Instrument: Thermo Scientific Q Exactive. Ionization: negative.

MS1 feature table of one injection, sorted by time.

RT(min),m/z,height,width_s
4.66,179.038,6.9e5,2
4.67,140.965,1.0e5,7
4.68,129.010,3.8e4,5
4.69,147.022,4.1e4,10
4.70,195.041,3.8e4,13
4.71,99.020,4.3e4,163
4.72,74.033,4.1e4,185
4.72,179.038,6.9e5,20
4.73,151.040,1.5e5,14
4.73,118.994,5.0e4,20
4.75,172.974,4.9e4,5
4.75,118.005,5.7e4,108
4.76,123.009,3.8e4,8
4.77,189.113,3.8e4,13
4.78,403.307,4.0e4,21
4.78,106.041,3.8e5,5
4.79,154.941,7.8e4,16
4.79,95.011,7.4e4,14
4.79,171.020,3.8e4,38
4.81,122.036,5.6e4,100
4.81,154.936,4.0e4,55
4.82,156.067,3.9e4,99
4.83,95.952,3.8e4,38
4.84,163.098,1.0e5,33
4.87,209.949,5.2e4,39
4.87,309.174,5.4e4,158
4.90,124.984,6.7e4,155
4.90,684.587,4.5e4,67
4.91,159.939,4.7e4,78
4.91,192.042,5.1e4,149
4.95,121.039,4.4e4,120
4.96,154.942,6.4e4,4
5.00,94.952,6.5e4,5
5.00,151.040,1.4e5,6
5.01,655.552,4.3e4,118
5.03,140.963,1.1e5,12
5.03,94.951,8.4e4,33
5.03,182.923,4.6e4,165
5.06,140.965,6.8e4,2
5.06,154.942,4.9e4,1
